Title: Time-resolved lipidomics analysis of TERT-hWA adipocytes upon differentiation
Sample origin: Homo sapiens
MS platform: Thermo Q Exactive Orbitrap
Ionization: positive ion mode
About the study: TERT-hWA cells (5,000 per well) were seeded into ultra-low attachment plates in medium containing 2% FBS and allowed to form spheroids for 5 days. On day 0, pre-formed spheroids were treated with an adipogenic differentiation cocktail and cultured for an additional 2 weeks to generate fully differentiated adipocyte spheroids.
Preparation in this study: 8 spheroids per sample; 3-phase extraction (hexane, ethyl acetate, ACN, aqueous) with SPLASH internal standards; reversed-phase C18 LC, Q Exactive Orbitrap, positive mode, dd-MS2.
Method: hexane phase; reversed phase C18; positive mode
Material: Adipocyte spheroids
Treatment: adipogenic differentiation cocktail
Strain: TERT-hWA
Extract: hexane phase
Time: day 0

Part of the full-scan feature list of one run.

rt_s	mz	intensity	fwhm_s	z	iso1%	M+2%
480	844.793	2.6e4	19	-	-	-
483	448.275	9.2e4	11	-	-	-
483	740.766	3.9e4	27	-	-	-
483	688.764	3.0e4	24	-	-	-
483	439.872	2.7e4	19	-	-	-
483	326.269	2.7e4	29	-	-	-
485	461.306	2.0e5	13	1	32	-
485	558.359	1.9e5	11	1	37	-
485	535.283	1.3e5	13	-	-	-
485	434.306	1.2e5	13	-	-	-
485	252.181	2.9e4	75	-	-	-
488	576.406	1.0e5	11	-	-	-
488	604.437	8.9e4	13	-	-	-
488	304.212	4.0e4	193	-	-	-
488	322.296	3.2e4	64	-	-	-
488	400.233	3.0e4	13	-	-	-
488	297.131	2.5e4	19	-	-	-
491	592.552	4.2e4	11	-	-	-
493	722.492	1.9e5	8	-	-	-
493	544.458	1.6e5	24	1	34	-
493	571.379	1.2e5	13	-	-	-
493	537.357	8.3e4	21	-	-	-
496	686.183	1.7e5	16	1	66	54
496	283.191	3.1e4	13	-	-	-
496	476.906	3.0e4	24	-	-	-
496	295.116	3.0e4	75	-	-	-
498	393.340	7.7e4	24	-	-	-
498	366.374	7.3e4	11	-	-	-
501	654.248	1.4e5	19	1	64	41
501	462.147	4.6e4	148	-	-	-
501	445.336	4.4e4	11	-	-	-
501	483.292	3.9e4	16	-	-	-
501	468.891	3.4e4	29	-	-	-
501	393.288	2.9e4	59	-	-	-
504	497.361	1.9e5	32	1	36	-
504	475.379	1.6e5	35	1	34	-
504	371.102	4.0e4	19	-	-	-
506	585.359	9.1e4	13	-	-	-
506	434.306	7.1e4	11	-	-	-
506	578.374	6.0e4	11	-	-	-
506	513.335	4.2e4	29	-	-	-
506	299.259	3.1e4	91	-	-	-
506	385.874	3.0e4	49	-	-	-
506	888.767	2.8e4	27	-	-	-
506	672.526	2.8e4	16	-	-	-
506	265.143	2.6e4	19	-	-	-
509	558.359	1.3e5	11	-	-	-
509	482.288	3.0e4	40	-	-	-
512	535.283	1.4e5	11	-	-	-
512	332.332	5.1e4	21	-	-	-
512	286.275	3.3e4	113	-	-	-
512	460.307	2.7e4	27	-	-	-
514	724.508	1.1e5	16	1	46	-
514	569.385	9.7e4	11	-	-	-
514	564.430	6.9e4	11	-	-	-
514	679.449	6.0e4	19	-	-	-
514	696.476	5.9e4	11	-	-	-
514	701.432	4.0e4	11	-	-	-
514	367.173	2.6e4	29	-	-	-
517	326.269	3.3e4	60	-	-	-
517	353.902	2.4e4	19	-	-	-
520	461.306	1.1e5	11	-	-	-
520	548.526	5.6e4	16	-	-	-
520	408.311	4.3e4	169	-	-	-
523	699.453	1.1e5	11	-	-	-
523	694.497	9.8e4	11	-	-	-
523	620.777	3.1e4	49	-	-	-
525	394.405	7.3e4	11	-	-	-
525	404.411	5.2e4	27	-	-	-
525	309.168	3.4e4	78	-	-	-
525	283.226	3.2e4	54	-	-	-
528	506.401	1.5e5	11	-	-	-
528	427.246	2.8e4	25	-	-	-
528	424.898	2.6e4	22	-	-	-
531	309.284	3.2e4	38	-	-	-
533	609.395	1.5e5	11	-	-	-
533	654.454	7.0e4	11	-	-	-
533	481.474	5.7e4	22	-	-	-
533	489.395	4.3e4	30	-	-	-
533	534.453	4.1e4	25	-	-	-
533	350.823	3.0e4	35	-	-	-
533	699.797	2.7e4	41	-	-	-
536	383.332	6.0e4	16	-	-	-
536	511.377	5.8e4	25	-	-	-
539	422.343	1.9e5	14	-	-	-
539	662.479	1.1e5	11	-	-	-
539	690.510	7.9e4	11	-	-	-
539	536.879	2.6e4	19	-	-	-
539	271.153	2.6e4	33	-	-	-
542	808.753	2.8e4	25	-	-	-
542	365.346	2.6e4	19	-	-	-
544	499.290	4.5e4	16	-	-	-
544	494.335	3.5e4	14	-	-	-
547	782.537	1.5e5	14	-	-	-
547	385.154	3.3e4	75	-	-	-
547	326.254	3.0e4	60	-	-	-
547	343.173	2.9e4	25	-	-	-
547	845.801	2.8e4	43	-	-	-
547	460.307	2.5e4	16	-	-	-
550	414.313	3.1e4	38	-	-	-
553	700.495	9.5e4	11	-	-	-
553	742.763	3.5e4	161	-	-	-
553	381.189	3.0e4	25	-	-	-
553	368.872	2.9e4	57	-	-	-
555	607.392	1.3e5	11	-	-	-
555	624.419	1.2e5	11	-	-	-
555	629.373	1.0e5	16	-	-	-
555	729.451	7.3e4	13	-	-	-
555	672.526	2.9e4	43	-	-	-
558	604.401	1.4e5	11	-	-	-
558	632.432	1.1e5	11	-	-	-
558	714.461	8.7e4	40	-	-	-
558	504.500	6.3e4	19	-	-	-
558	760.609	2.9e4	13	-	-	-
561	631.497	1.8e5	13	-	-	-
561	269.175	4.3e4	244	-	-	-
561	283.116	3.2e4	32	-	-	-
561	265.180	2.7e4	35	-	-	-
563	346.347	3.6e4	16	-	-	-
563	404.265	3.3e4	132	-	-	-
566	713.457	1.6e5	40	-	-	-
566	791.526	9.2e4	11	-	-	-
566	760.202	8.1e4	13	-	-	-
566	761.203	6.4e4	13	-	-	-
566	525.393	4.6e4	32	-	-	-
566	503.410	4.3e4	21	-	-	-
566	278.269	3.5e4	164	-	-	-
566	421.889	3.5e4	212	-	-	-
566	688.764	2.8e4	46	-	-	-
569	672.500	1.9e5	11	1	55	-
569	710.492	1.5e5	11	-	-	-
569	602.422	1.1e5	11	-	-	-
569	658.483	1.1e5	11	-	-	-
569	715.445	1.0e5	11	-	-	-
569	305.136	7.9e4	11	-	-	-
569	572.489	7.7e4	16	-	-	-
569	708.821	5.6e4	354	-	-	-
569	565.388	5.3e4	13	-	-	-
569	766.779	4.6e4	319	-	-	-
569	480.159	3.3e4	57	-	-	-
569	319.285	3.3e4	86	-	-	-
569	252.181	3.1e4	40	-	-	-
569	308.207	3.1e4	56	-	-	-
569	330.264	2.9e4	65	-	-	-
571	610.409	1.9e5	11	-	-	-
571	959.659	8.8e4	11	-	-	-
571	666.604	4.2e4	19	-	-	-
571	336.202	4.2e4	164	-	-	-
571	276.181	3.6e4	83	-	-	-
571	283.176	3.4e4	48	-	-	-
571	279.180	3.0e4	38	-	-	-
574	640.589	6.0e4	21	-	-	-
574	336.238	3.6e4	177	-	-	-
574	702.537	3.5e4	148	-	-	-
574	253.216	3.1e4	78	-	-	-
574	311.184	3.1e4	94	-	-	-
577	507.348	9.9e4	11	-	-	-
579	581.397	1.1e5	11	-	-	-
579	540.161	5.7e4	16	-	-	-
579	276.217	4.1e4	341	-	-	-
579	327.382	3.5e4	124	-	-	-
579	309.131	3.3e4	124	-	-	-
582	425.215	9.5e4	327	-	-	-
582	327.142	5.8e4	284	-	-	-
582	322.223	4.1e4	64	-	-	-
582	427.246	3.4e4	48	-	-	-
585	330.170	3.2e4	35	-	-	-
585	422.385	3.2e4	30	-	-	-
587	359.859	3.7e4	24	-	-	-
587	433.366	3.4e4	13	-	-	-
587	366.264	3.0e4	35	-	-	-
587	635.880	3.0e4	21	-	-	-
590	532.471	1.2e5	14	-	-	-
590	510.489	9.2e4	11	-	-	-
590	808.753	2.6e4	14	-	-	-
593	383.332	7.2e4	11	-	-	-
593	309.204	6.2e4	281	-	-	-
593	253.142	4.3e4	188	-	-	-
593	489.877	3.3e4	137	-	-	-
593	371.102	2.7e4	21	-	-	-
593	429.844	2.7e4	30	-	-	-
595	558.487	1.9e5	11	1	33	-
595	539.408	1.8e5	38	1	44	-
595	536.505	1.2e5	14	-	-	-
595	271.033	6.8e4	289	-	-	-
595	518.429	5.9e4	40	-	-	-
595	845.800	3.1e4	35	-	-	-
595	620.777	2.9e4	22	-	-	-
595	365.346	2.9e4	27	-	-	-
598	351.100	1.8e5	276	1	22	-
598	525.301	1.3e5	14	1	54	-
598	336.129	1.0e5	300	-	-	-
598	399.179	4.2e4	166	-	-	-
598	281.137	2.9e4	24	-	-	-
598	470.247	2.8e4	22	-	-	-
598	296.207	2.8e4	24	-	-	-
598	1022.746	2.5e4	16	-	-	-
601	332.916	4.2e4	222	-	-	-
601	260.150	4.0e4	204	-	-	-
601	447.381	3.6e4	11	-	-	-
601	299.258	3.5e4	46	-	-	-
601	326.254	3.3e4	32	-	-	-
601	309.284	2.8e4	16	-	-	-
601	787.842	2.7e4	35	-	-	-
604	563.487	5.0e4	30	-	-	-
604	460.473	4.8e4	19	-	-	-
604	555.382	4.7e4	22	-	-	-
604	409.272	4.5e4	151	-	-	-
604	327.178	3.8e4	185	-	-	-
606	317.115	1.1e5	175	-	-	-
606	580.495	1.0e5	14	-	-	-
606	709.826	5.4e4	217	-	-	-
606	360.363	5.1e4	19	-	-	-
606	674.775	4.0e4	397	-	-	-
606	265.143	3.2e4	46	-	-	-
606	377.327	3.1e4	95	-	-	-
609	517.426	1.6e5	35	-	-	-
609	692.481	9.9e4	13	-	-	-
609	352.248	4.1e4	148	-	-	-
609	536.879	2.8e4	38	-	-	-
609	295.943	2.8e4	32	-	-	-
609	332.244	2.6e4	22	-	-	-
612	998.290	1.4e5	11	1	85	87
612	615.429	8.4e4	13	-	-	-
612	647.424	7.9e4	22	-	-	-
612	479.395	4.4e4	64	-	-	-
612	742.763	4.0e4	46	-	-	-
612	332.840	3.2e4	84	-	-	-
612	888.767	3.1e4	19	-	-	-
612	294.264	2.9e4	27	-	-	-
612	496.828	2.9e4	38	-	-	-
614	640.835	6.6e4	362	-	-	-
614	820.779	4.6e4	295	-	-	-
614	886.769	4.5e4	273	-	-	-
614	974.815	4.3e4	113	-	-	-
614	431.239	4.1e4	137	-	-	-
614	276.181	3.3e4	24	-	-	-
617	569.400	6.1e4	35	-	-	-
617	348.991	5.3e4	214	-	-	-
617	349.061	5.3e4	196	-	-	-
617	331.223	4.9e4	188	-	-	-
617	385.154	4.2e4	80	-	-	-
620	554.563	2.0e5	16	1	35	-
620	836.584	1.7e5	19	1	61	-
620	813.507	7.8e4	27	1	60	-
620	283.226	4.1e4	59	-	-	-
622	593.361	9.3e4	11	-	-	-
622	414.313	4.7e4	62	-	-	-
622	391.108	4.5e4	185	-	-	-
622	306.192	3.9e4	292	-	-	-
622	399.251	3.4e4	127	-	-	-
625	672.500	1.2e5	11	-	-	-
625	651.868	5.9e4	249	-	-	-
625	323.147	4.4e4	166	-	-	-
625	251.127	4.2e4	281	-	-	-
625	844.794	3.6e4	143	-	-	-
625	404.265	3.4e4	16	-	-	-
628	269.136	8.4e4	196	-	-	-
628	271.116	7.5e4	172	-	-	-
628	384.208	7.5e4	191	-	-	-
628	311.147	7.0e4	204	-	-	-
628	329.158	6.3e4	180	-	-	-
628	293.173	5.9e4	319	-	-	-
628	285.131	5.5e4	252	-	-	-
628	269.075	5.3e4	408	-	-	-
628	313.236	4.9e4	169	-	-	-
628	295.116	4.8e4	67	-	-	-
628	283.116	4.6e4	27	-	-	-
628	297.131	4.3e4	46	-	-	-
628	309.131	4.3e4	24	-	-	-
628	326.269	4.0e4	59	-	-	-
628	325.200	3.9e4	124	-	-	-
628	338.342	3.8e4	56	-	-	-
628	343.173	3.2e4	72	-	-	-
628	311.184	2.9e4	35	-	-	-
630	299.111	1.8e5	284	-	-	-
630	736.610	1.7e5	16	1	49	-
630	392.307	1.6e5	11	-	-	-
630	635.445	1.6e5	13	1	48	-
630	714.583	1.6e5	11	-	-	-
630	686.552	1.4e5	11	1	43	-
630	700.567	1.1e5	11	-	-	-
630	589.389	7.8e4	11	-	-	-
630	267.121	7.0e4	188	-	-	-
630	562.541	6.0e4	24	-	-	-
630	341.158	5.9e4	188	-	-	-
630	339.142	5.1e4	204	-	-	-
630	546.344	4.8e4	158	-	-	-
630	381.189	4.7e4	27	-	-	-
630	516.427	4.5e4	21	-	-	-
630	380.280	4.5e4	278	-	-	-
630	548.506	4.1e4	37	-	-	-
630	495.834	4.0e4	389	-	-	-
630	390.249	3.9e4	153	-	-	-
630	560.424	3.8e4	38	-	-	-
630	400.234	3.6e4	140	-	-	-
630	397.184	3.5e4	16	-	-	-
630	367.173	3.1e4	59	-	-	-
633	490.427	1.8e5	16	1	36	-
633	520.474	1.3e5	16	-	-	-
633	518.458	1.0e5	16	-	-	-
633	299.147	5.7e4	257	-	-	-
633	283.152	5.5e4	268	-	-	-
633	662.502	4.9e4	11	-	-	-
633	325.163	4.7e4	172	-	-	-
633	384.348	4.6e4	86	-	-	-
633	373.070	4.1e4	164	-	-	-
633	257.137	4.1e4	249	-	-	-
633	342.301	3.9e4	62	-	-	-
633	740.766	3.7e4	59	-	-	-
633	319.224	3.4e4	64	-	-	-
633	635.880	3.3e4	35	-	-	-
633	312.230	3.0e4	21	-	-	-
636	541.191	9.5e4	11	-	-	-
636	301.901	5.1e4	362	-	-	-
636	514.876	4.5e4	268	-	-	-
636	281.136	4.5e4	24	-	-	-
636	317.136	3.7e4	113	-	-	-
638	562.484	1.4e5	19	-	-	-
638	590.515	1.0e5	11	-	-	-
638	577.503	9.0e4	35	-	-	-
638	350.988	5.6e4	177	-	-	-
638	554.515	5.4e4	11	-	-	-
638	369.189	4.6e4	175	-	-	-
638	408.919	4.1e4	188	-	-	-
638	1032.774	3.9e4	59	-	-	-
638	337.235	3.6e4	185	-	-	-
641	775.253	1.2e5	11	-	-	-
641	748.457	1.1e5	16	-	-	-
641	428.200	5.9e4	365	-	-	-
641	267.158	5.2e4	359	-	-	-
641	304.176	4.3e4	297	-	-	-
641	468.891	4.1e4	110	-	-	-
644	769.387	9.7e4	8	-	-	-
646	607.371	1.2e5	16	-	-	-
646	578.374	8.6e4	21	-	-	-
646	271.153	3.5e4	91	-	-	-
649	777.569	1.7e5	19	-	-	-
649	706.495	1.4e5	11	-	-	-
649	707.493	1.4e5	16	-	-	-
649	889.396	1.1e5	11	-	-	-
649	835.524	9.5e4	21	-	-	-
649	393.289	9.5e4	24	-	-	-
649	571.462	7.8e4	150	-	-	-
649	670.411	6.9e4	16	-	-	-
649	258.170	4.6e4	356	-	-	-
649	330.264	3.5e4	24	-	-	-
652	793.540	1.8e5	11	1	41	-
652	743.391	1.6e5	13	-	-	-
652	824.523	1.4e5	19	-	-	-
652	648.429	1.1e5	11	-	-	-
652	749.539	9.3e4	13	-	-	-
652	1070.756	6.9e4	16	-	-	-
652	310.223	6.7e4	190	-	-	-
652	698.792	6.0e4	536	-	-	-
652	954.756	5.4e4	207	-	-	-
652	489.877	4.7e4	115	-	-	-
654	708.428	1.2e5	19	-	-	-
654	579.380	6.3e4	19	-	-	-
654	541.451	5.5e4	356	-	-	-
654	830.808	4.7e4	212	-	-	-
657	963.588	9.7e4	21	1	58	-
657	763.554	6.9e4	38	-	-	-
657	489.395	5.8e4	24	-	-	-
657	283.226	3.6e4	22	-	-	-
660	849.602	1.3e5	14	-	-	-
660	850.607	1.2e5	11	-	-	-
660	819.531	6.4e4	19	-	-	-
660	545.458	5.4e4	35	-	-	-
660	582.863	3.8e4	32	-	-	-
660	332.999	3.6e4	51	-	-	-
662	640.835	6.5e4	257	-	-	-
662	296.243	4.4e4	120	-	-	-
665	808.551	1.2e5	13	1	56	-
665	566.479	9.1e4	19	-	-	-
665	630.805	7.0e4	129	-	-	-
665	368.425	5.6e4	284	-	-	-
665	448.351	4.8e4	91	-	-	-
665	740.765	3.8e4	46	-	-	-
668	276.119	4.1e4	112	-	-	-
668	484.801	3.0e4	24	-	-	-
671	1072.309	1.0e5	11	1	96	94
671	615.488	4.9e4	54	-	-	-
671	306.852	4.3e4	30	-	-	-
671	265.142	3.8e4	38	-	-	-
671	284.994	2.9e4	27	-	-	-
673	550.218	1.9e5	14	1	53	-
673	518.515	6.7e4	22	-	-	-
673	576.557	5.6e4	16	-	-	-
673	272.259	4.5e4	115	-	-	-
673	495.834	4.3e4	40	-	-	-
673	286.274	3.5e4	14	-	-	-
673	335.175	3.4e4	30	-	-	-
676	553.370	1.3e5	13	-	-	-
676	428.839	3.1e4	30	-	-	-
679	583.578	1.4e5	13	-	-	-
679	571.435	5.8e4	19	-	-	-
679	1032.773	3.7e4	35	-	-	-
679	309.168	3.6e4	40	-	-	-
679	327.382	3.5e4	38	-	-	-
